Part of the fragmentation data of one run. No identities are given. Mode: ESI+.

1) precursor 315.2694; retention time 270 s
30-100%: 212.205. 5-30%: 149.062, 155.146, 213.208.

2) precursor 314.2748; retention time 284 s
30-100%: 128.146. 5-30%: 105.036, 129.149, 149.063, 168.142. 0-5%: 186.152.

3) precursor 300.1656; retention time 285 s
30-100%: 112.078, 123.046, 141.072, 169.068, 197.063, 215.075. 5-30%: 86.098, 103.056, 131.051, 138.094, 142.076, 149.063, 164.110, 170.071, 179.134, 180.141, 187.079, 243.154.

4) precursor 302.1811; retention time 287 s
30-100%: 112.078, 123.046, 141.073, 169.068, 179.134, 302.182. 5-30%: 84.082, 124.050, 131.051, 138.094, 149.063, 164.111, 178.126, 180.141, 187.079, 197.064, 215.074, 243.154.

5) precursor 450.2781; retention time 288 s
30-100%: 125.099, 171.106, 189.116, 227.132, 245.143. 5-30%: 97.103, 107.088, 143.110, 180.107, 190.120, 228.136, 246.148, 397.231, 415.240, 447.244, 447.279, 448.292, 448.312.

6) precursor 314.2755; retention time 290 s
30-100%: 142.162, 154.126, 172.137. 5-30%: 105.036, 109.103, 143.165, 149.063, 155.129, 296.265. 0-5%: 83.088, 95.087, 137.100, 314.275.

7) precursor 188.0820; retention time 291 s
30-100%: 107.052. 5-30%: 95.050, 105.046, 109.025, 121.069, 133.067, 147.084, 163.012, 170.071, 181.020. 0-5%: 123.014, 141.025, 164.017, 188.085.

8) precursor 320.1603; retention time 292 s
30-100%: 107.051, 170.071, 188.082, 251.101, 267.096. 5-30%: 108.054, 133.067, 147.083, 179.076, 231.073, 233.089, 249.085, 268.099, 269.111. 0-5%: 161.066, 250.087, 252.104, 253.082.

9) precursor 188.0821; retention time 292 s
30-100%: 107.051. 5-30%: 105.047, 109.025, 118.030, 121.066, 133.068, 144.038, 163.011, 170.071, 181.021. 0-5%: 84.960, 105.004.

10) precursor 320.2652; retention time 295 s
30-100%: 320.265. 5-30%: 80.051. 0-5%: 83.088, 91.057, 93.070, 95.088, 97.067, 109.068, 109.104, 121.103, 125.101, 151.078, 194.121, 215.032, 278.192, 304.239, 318.248, 318.283.

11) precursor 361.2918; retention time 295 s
30-100%: 105.036, 163.079, 324.294. 5-30%: 106.037, 109.102, 121.103, 123.119, 147.087, 161.100, 164.081, 171.121, 175.113, 318.251, 325.306, 341.322, 344.263, 359.276, 361.293.

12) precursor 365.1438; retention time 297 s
30-100%: 304.208, 362.279, 363.220, 363.277, 365.145. 5-30%: 97.067, 117.072, 119.088, 135.083, 149.100, 159.122, 171.120, 235.147, 247.093, 274.199, 283.173, 322.221, 363.190.

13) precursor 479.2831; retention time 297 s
30-100%: 418.268, 477.291. 5-30%: 95.087, 123.058, 133.104, 149.100, 159.121, 180.107, 235.102, 249.114, 255.103, 286.222, 330.212, 419.263, 459.282, 462.257, 476.285, 476.344.

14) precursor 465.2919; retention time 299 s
30-100%: 463.277, 465.291. 5-30%: 133.103, 145.104, 147.122, 151.079, 157.104, 159.119, 171.119, 180.106, 213.170, 379.308, 395.301, 397.318, 415.329, 447.277, 462.263, 462.332.

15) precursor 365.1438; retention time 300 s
30-100%: 363.223, 365.144. 5-30%: 93.072, 105.035, 105.072, 107.086, 133.103, 143.087, 145.106, 147.085, 157.103, 159.121, 171.119, 177.094, 207.076, 247.088, 362.273, 363.184.

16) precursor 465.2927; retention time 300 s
30-100%: 463.276, 465.291. 5-30%: 109.103, 121.104, 125.098, 131.088, 133.103, 145.105, 149.100, 157.104, 180.106, 227.134, 245.143, 379.309, 397.320, 415.324, 462.264, 462.327.

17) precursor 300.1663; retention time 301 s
30-100%: 141.073, 169.069. 5-30%: 103.056, 112.078, 131.052, 138.094, 142.077, 149.063, 170.072, 173.064, 187.079, 197.064, 215.075, 300.167. 0-5%: 115.057, 123.047, 152.110, 164.111.

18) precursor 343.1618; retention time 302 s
30-100%: 226.222. 5-30%: 105.036, 163.079, 227.226.

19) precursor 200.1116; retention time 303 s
30-100%: 109.055, 200.112. 5-30%: 106.067, 107.075, 108.046, 185.087. 0-5%: 80.051.

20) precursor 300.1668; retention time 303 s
30-100%: 141.073, 169.069, 215.076. 5-30%: 112.078, 131.052, 138.095, 142.077, 149.064, 159.085, 164.111, 170.072, 173.064, 187.080, 197.065, 298.223, 300.167. 0-5%: 103.057, 147.046.

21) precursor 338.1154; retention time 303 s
30-100%: 290.218, 336.261. 5-30%: 262.221, 291.221, 308.230, 336.205, 338.115. 0-5%: 149.098, 309.233, 318.246.

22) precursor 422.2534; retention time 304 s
30-100%: 130.068, 168.106. 5-30%: 131.071, 180.107, 293.193, 419.250. 0-5%: 169.108, 420.254.

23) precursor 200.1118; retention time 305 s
30-100%: 109.055, 200.112. 5-30%: 106.067, 107.075, 108.047, 185.089. 0-5%: 80.052, 110.058, 167.077.

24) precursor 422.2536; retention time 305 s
30-100%: 130.068, 168.106. 5-30%: 131.072, 180.106, 293.194, 419.250, 420.255. 0-5%: 169.110.

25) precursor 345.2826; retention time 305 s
30-100%: 226.222. 5-30%: 105.036, 107.051, 163.080, 165.059, 227.225. 0-5%: 121.031.

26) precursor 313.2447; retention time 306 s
30-100%: 105.036, 149.063. 5-30%: 107.051, 109.103, 119.088, 121.104, 135.120, 141.131, 153.130, 237.106. 0-5%: 95.088, 133.105, 145.105.

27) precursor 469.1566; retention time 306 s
30-100%: 469.157. 5-30%: 466.261, 467.268, 467.307. 0-5%: 95.087, 129.056, 131.088, 133.105, 143.089, 147.120, 161.138, 180.107, 233.083, 261.114, 277.074, 381.099, 452.326, 466.292.

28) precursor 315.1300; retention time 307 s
30-100%: 105.036, 149.063. 5-30%: 107.051, 141.131, 150.066. 0-5%: 109.103, 133.105.

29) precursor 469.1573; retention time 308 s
30-100%: 469.158. 5-30%: 233.084, 466.265, 467.271. 0-5%: 107.088, 121.103, 131.088, 133.105, 135.120, 145.104, 147.120, 159.120, 161.136, 175.115, 180.105, 240.238, 261.116, 277.075.

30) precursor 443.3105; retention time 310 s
30-100%: 107.089, 109.103, 119.089, 121.104, 131.089, 133.104, 135.085, 135.120, 145.105, 147.121, 159.120, 161.136, 173.137, 235.174, 240.239, 441.251, 441.281, 443.311.

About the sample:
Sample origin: Homo sapiens
Instrument: impact
Method: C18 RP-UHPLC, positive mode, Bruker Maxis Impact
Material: Urine
Study: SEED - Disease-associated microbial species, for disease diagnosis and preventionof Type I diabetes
